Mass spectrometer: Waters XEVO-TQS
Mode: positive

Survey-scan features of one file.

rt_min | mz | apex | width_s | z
2.36 | 453.901 | 2.9e7 | 6 | -
2.36 | 60.162 | 2.6e7 | 14 | -
2.36 | 59.393 | 2.6e7 | 14 | -
2.36 | 59.778 | 2.6e7 | 14 | -
2.36 | 59.842 | 2.6e7 | 16 | -
2.36 | 453.965 | 2.5e7 | 6 | -
2.36 | 147.322 | 2.3e7 | 16 | -
2.36 | 454.029 | 2.1e7 | 6 | -
2.36 | 145.465 | 2.0e7 | 14 | -
2.36 | 452.812 | 2.0e7 | 6 | -
2.36 | 59.585 | 2.0e7 | 16 | -
2.36 | 475.221 | 1.9e7 | 6 | -
2.36 | 511.394 | 1.9e7 | 6 | -
2.36 | 511.138 | 1.8e7 | 6 | -
2.36 | 511.522 | 1.8e7 | 6 | -
2.36 | 511.010 | 1.8e7 | 6 | -
2.36 | 475.029 | 1.7e7 | 6 | -
2.36 | 58.561 | 1.7e7 | 14 | -
2.36 | 511.330 | 1.7e7 | 6 | -
2.36 | 475.349 | 1.7e7 | 6 | -
2.36 | 511.202 | 1.6e7 | 6 | -
2.36 | 511.906 | 1.6e7 | 6 | -
2.36 | 454.093 | 1.6e7 | 6 | -
2.36 | 511.266 | 1.6e7 | 6 | -
2.36 | 475.093 | 1.5e7 | 6 | -
2.36 | 511.074 | 1.5e7 | 6 | -
2.36 | 475.541 | 1.4e7 | 6 | -
2.36 | 510.946 | 1.4e7 | 6 | -
2.36 | 475.157 | 1.4e7 | 6 | -
2.36 | 475.413 | 1.4e7 | 6 | -
2.36 | 511.458 | 1.4e7 | 6 | -
2.36 | 454.413 | 1.4e7 | 6 | -
2.36 | 511.970 | 1.4e7 | 6 | -
2.36 | 454.349 | 1.4e7 | 6 | -
2.36 | 454.285 | 1.4e7 | 6 | -
2.36 | 475.285 | 1.3e7 | 6 | -
2.36 | 475.733 | 1.3e7 | 6 | -
2.36 | 511.842 | 1.3e7 | 6 | -
2.36 | 454.221 | 1.3e7 | 6 | -
2.36 | 510.882 | 1.2e7 | 6 | -
2.36 | 474.901 | 1.2e7 | 6 | -
2.36 | 512.034 | 1.2e7 | 6 | -
2.36 | 511.650 | 1.2e7 | 6 | -
2.36 | 452.748 | 1.2e7 | 6 | -
2.36 | 475.797 | 1.1e7 | 6 | -
2.36 | 454.605 | 1.1e7 | 6 | -
2.36 | 474.965 | 1.1e7 | 6 | -
2.36 | 454.477 | 1.1e7 | 6 | -
2.36 | 475.925 | 9.5e6 | 6 | -
2.36 | 475.861 | 9.4e6 | 12 | -
2.36 | 161.538 | 9.3e6 | 16 | -
2.36 | 454.669 | 9.1e6 | 6 | -
2.36 | 164.035 | 8.7e6 | 10 | -
2.36 | 60.418 | 7.9e6 | 12 | -
2.36 | 144.312 | 7.6e6 | 16 | -
2.36 | 55.679 | 7.0e6 | 14 | -
2.36 | 236.075 | 6.3e6 | 59 | -
2.36 | 234.282 | 5.9e6 | 59 | -
2.36 | 56.319 | 5.8e6 | 16 | -
2.36 | 198.871 | 5.3e6 | 18 | -
2.36 | 146.233 | 5.2e6 | 16 | -
2.36 | 58.369 | 5.1e6 | 12 | -
2.36 | 145.657 | 5.1e6 | 18 | -
2.36 | 145.593 | 4.3e6 | 16 | -
2.36 | 129.263 | 3.8e6 | 41 | -
2.36 | 270.397 | 3.5e6 | 45 | -
2.36 | 268.476 | 3.3e6 | 14 | -
2.36 | 222.244 | 3.1e6 | 10 | -
2.36 | 253.108 | 2.1e6 | 22 | -
2.36 | 149.691 | 2.1e6 | 16 | -
2.40 | 179.148 | 5.2e7 | 200 | -
2.40 | 178.956 | 4.9e7 | 212 | -
2.40 | 181.261 | 3.4e7 | 220 | -
2.40 | 178.572 | 3.1e7 | 210 | -
2.40 | 59.329 | 3.1e7 | 12 | -
2.40 | 59.970 | 2.6e7 | 14 | -
2.40 | 179.468 | 2.5e7 | 20 | -
2.40 | 60.290 | 2.1e7 | 14 | -
2.40 | 180.493 | 1.7e7 | 163 | -
2.40 | 181.582 | 1.1e7 | 18 | -
2.40 | 178.380 | 7.4e6 | 12 | -
2.40 | 55.743 | 7.1e6 | 14 | -
2.40 | 55.807 | 6.8e6 | 14 | -
2.40 | 182.222 | 6.6e6 | 24 | -
2.40 | 234.026 | 6.4e6 | 102 | -
2.40 | 147.514 | 6.2e6 | 14 | -
2.40 | 179.660 | 5.9e6 | 14 | -
2.40 | 234.346 | 5.8e6 | 16 | -
2.40 | 163.587 | 5.6e6 | 41 | -
2.40 | 145.849 | 5.4e6 | 41 | -
2.40 | 182.478 | 4.8e6 | 18 | -
2.40 | 181.774 | 4.7e6 | 24 | -
2.40 | 61.058 | 4.7e6 | 16 | -
2.40 | 221.988 | 4.4e6 | 10 | -
2.40 | 56.383 | 4.2e6 | 8 | -
2.40 | 222.116 | 4.2e6 | 10 | -
2.40 | 221.924 | 4.1e6 | 10 | -
2.40 | 279.745 | 4.1e6 | 102 | -
2.40 | 60.930 | 3.6e6 | 10 | -
2.40 | 158.208 | 3.3e6 | 31 | -
